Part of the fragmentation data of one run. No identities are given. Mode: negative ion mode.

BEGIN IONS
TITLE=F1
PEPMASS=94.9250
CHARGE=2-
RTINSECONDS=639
76.9697 1
79.9570 9
94.9250 100
END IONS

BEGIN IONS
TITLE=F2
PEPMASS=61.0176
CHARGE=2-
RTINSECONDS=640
61.0175 100
END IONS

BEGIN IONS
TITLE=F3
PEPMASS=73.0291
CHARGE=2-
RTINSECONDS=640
51.0923 1
55.0183 2
58.4235 1
59.4338 1
60.9070 1
65.2560 1
66.3819 1
73.0291 100
74.9746 1
75.2163 1
79.5225 1
83.3908 1
END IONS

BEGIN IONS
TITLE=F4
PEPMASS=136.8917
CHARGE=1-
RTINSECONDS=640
79.9571 1
93.0346 4
99.9257 1
136.8918 100
END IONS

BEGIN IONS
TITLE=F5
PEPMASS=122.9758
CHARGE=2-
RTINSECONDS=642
79.9571 59
94.9808 53
122.9758 100
END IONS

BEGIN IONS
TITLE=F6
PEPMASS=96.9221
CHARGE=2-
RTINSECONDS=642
78.9586 3
81.9529 2
96.9221 100
END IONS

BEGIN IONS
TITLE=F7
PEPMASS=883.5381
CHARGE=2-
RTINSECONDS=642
78.9587 28
96.9696 8
152.9959 30
223.0014 14
241.0120 65
259.0223 7
259.2430 7
281.2486 100
297.0382 6
303.2331 59
315.0487 5
417.2415 4
END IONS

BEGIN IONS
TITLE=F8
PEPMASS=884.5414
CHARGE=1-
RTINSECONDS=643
78.9587 47
96.9695 14
152.9959 47
223.0014 20
241.0119 96
242.0153 14
259.0223 12
259.2430 7
260.2463 5
281.2485 100
282.2519 60
283.2643 9
297.0382 8
303.2330 61
304.2363 40
315.0487 6
417.2412 4
END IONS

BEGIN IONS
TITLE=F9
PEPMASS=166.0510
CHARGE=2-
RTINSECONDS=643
79.9571 14
106.9808 8
108.0455 40
124.0075 5
136.0403 11
138.0561 100
166.0510 82
END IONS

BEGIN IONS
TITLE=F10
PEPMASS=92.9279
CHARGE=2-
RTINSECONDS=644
92.9279 100
93.0345 4
END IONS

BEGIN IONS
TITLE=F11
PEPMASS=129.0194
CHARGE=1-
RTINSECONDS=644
85.0293 100
129.0194 10
END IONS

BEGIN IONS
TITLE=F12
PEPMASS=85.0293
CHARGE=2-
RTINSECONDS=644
68.9303 1
85.0293 100
91.6327 4
101.2387 1
END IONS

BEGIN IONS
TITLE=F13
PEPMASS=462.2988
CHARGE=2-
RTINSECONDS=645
78.9587 82
140.0119 73
152.9959 9
196.0381 100
265.2536 48
401.2464 11
462.2990 43
END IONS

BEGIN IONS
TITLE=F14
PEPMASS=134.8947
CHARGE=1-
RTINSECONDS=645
99.9258 1
134.8947 100
END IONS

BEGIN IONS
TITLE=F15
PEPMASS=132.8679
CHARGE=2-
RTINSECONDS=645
63.5867 1
75.0085 2
91.6320 2
132.8680 100
END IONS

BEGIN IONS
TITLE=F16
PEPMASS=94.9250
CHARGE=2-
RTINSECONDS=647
79.9571 7
91.6337 1
94.9250 100
END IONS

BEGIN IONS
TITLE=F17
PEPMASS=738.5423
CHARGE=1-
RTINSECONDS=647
78.9587 59
168.0432 100
169.0465 11
688.5508 25
END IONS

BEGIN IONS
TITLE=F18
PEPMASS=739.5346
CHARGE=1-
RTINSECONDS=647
78.9587 59
168.0432 100
169.0465 4
687.5477 18
689.5543 6
END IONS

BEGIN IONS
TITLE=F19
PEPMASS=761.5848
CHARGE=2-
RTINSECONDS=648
59.0133 4
78.9587 68
152.9959 19
168.0432 100
253.2173 4
255.2330 10
256.2363 6
281.2486 5
283.2642 11
284.2676 9
687.5475 20
END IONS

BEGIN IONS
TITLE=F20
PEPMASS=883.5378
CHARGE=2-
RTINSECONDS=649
78.9587 32
96.9696 10
152.9960 34
223.0014 15
241.0120 71
255.2330 6
259.0223 9
259.2430 7
281.2486 100
283.2643 8
297.0383 6
303.2331 58
315.0488 5
END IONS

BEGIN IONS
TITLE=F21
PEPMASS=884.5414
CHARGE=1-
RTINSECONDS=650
78.9587 52
96.9696 16
152.9959 54
223.0014 21
241.0120 100
242.0154 15
255.2330 8
256.2364 5
259.0223 12
259.2431 7
260.2463 5
281.2486 99
282.2520 59
283.2643 17
284.2677 5
297.0382 10
303.2330 58
304.2364 40
315.0487 7
END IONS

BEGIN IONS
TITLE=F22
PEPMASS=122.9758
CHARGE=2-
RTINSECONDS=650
64.9698 3
79.9571 57
94.9808 52
122.9758 100
END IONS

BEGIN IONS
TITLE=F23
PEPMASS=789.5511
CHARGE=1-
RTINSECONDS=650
78.9587 53
96.9696 8
152.9959 86
153.9993 7
281.2486 35
282.2520 25
283.2643 100
284.2677 74
END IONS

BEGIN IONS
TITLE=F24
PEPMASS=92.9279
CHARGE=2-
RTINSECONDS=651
92.9279 100
93.0346 5
END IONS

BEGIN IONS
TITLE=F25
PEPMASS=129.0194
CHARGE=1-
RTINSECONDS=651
85.0293 100
129.0194 10
END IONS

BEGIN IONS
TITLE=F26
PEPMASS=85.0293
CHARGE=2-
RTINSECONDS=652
75.8008 1
82.7703 1
85.0293 100
98.6288 1
104.3533 1
END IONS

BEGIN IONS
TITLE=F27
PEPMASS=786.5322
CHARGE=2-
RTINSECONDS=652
78.9587 41
96.9696 7
152.9959 74
279.2330 19
281.2486 100
283.2643 60
END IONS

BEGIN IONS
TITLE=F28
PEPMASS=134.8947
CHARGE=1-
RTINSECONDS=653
99.9256 1
134.8947 100
END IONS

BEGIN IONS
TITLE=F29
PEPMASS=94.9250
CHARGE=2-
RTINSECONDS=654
79.9571 9
94.9250 100
END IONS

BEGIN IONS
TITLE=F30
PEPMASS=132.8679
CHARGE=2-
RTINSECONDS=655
63.5963 1
75.0084 1
132.8679 100
END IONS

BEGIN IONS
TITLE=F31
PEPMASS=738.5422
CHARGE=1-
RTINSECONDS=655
78.9587 59
168.0432 100
169.0465 11
688.5508 26
END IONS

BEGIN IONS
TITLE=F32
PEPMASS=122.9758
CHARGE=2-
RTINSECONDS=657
64.9698 3
79.9571 57
94.9808 54
122.9758 100
END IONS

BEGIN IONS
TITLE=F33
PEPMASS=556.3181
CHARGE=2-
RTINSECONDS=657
224.0694 12
281.2486 100
END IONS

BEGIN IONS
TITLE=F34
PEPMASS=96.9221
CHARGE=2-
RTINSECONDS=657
62.4585 1
69.0340 1
78.9586 4
81.9529 3
91.6320 5
91.6350 1
96.9221 100
END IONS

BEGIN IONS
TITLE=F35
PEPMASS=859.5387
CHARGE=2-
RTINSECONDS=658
78.9587 41
96.9696 12
152.9959 51
223.0014 23
241.0119 100
255.2330 59
256.2363 6
259.0223 13
277.2175 10
279.2330 94
281.2486 95
283.2643 12
297.0383 8
304.2359 4
305.2490 48
315.0489 6
417.2414 4
END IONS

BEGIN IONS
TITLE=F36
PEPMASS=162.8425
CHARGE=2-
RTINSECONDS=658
119.0502 10
162.8427 100
END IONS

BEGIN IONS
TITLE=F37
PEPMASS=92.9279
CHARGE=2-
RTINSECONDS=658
92.9279 100
93.0345 3
END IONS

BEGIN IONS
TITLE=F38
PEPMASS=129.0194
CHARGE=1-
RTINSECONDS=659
85.0293 100
129.0194 9
END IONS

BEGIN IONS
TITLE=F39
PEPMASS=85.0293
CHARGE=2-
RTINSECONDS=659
56.7976 1
64.7789 1
75.0295 1
85.0293 100
88.6502 1
101.8242 1
103.0060 1
104.8700 1
END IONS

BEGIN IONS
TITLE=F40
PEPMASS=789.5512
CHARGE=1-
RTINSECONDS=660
78.9587 51
96.9696 7
152.9959 85
153.9993 6
281.2486 33
282.2520 24
283.2643 100
284.2676 72
END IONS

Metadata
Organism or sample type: Mus musculus
Instrument: Thermo Exactive Plus Orbitrap
Preparation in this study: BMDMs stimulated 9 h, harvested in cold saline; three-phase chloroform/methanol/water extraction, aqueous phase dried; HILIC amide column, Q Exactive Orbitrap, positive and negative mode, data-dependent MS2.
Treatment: cystine starvation plus LPS
Method: HILIC, negative mode
Genotype: wild type
Material: bone marrow-derived macrophages
Time: 9 h
Study: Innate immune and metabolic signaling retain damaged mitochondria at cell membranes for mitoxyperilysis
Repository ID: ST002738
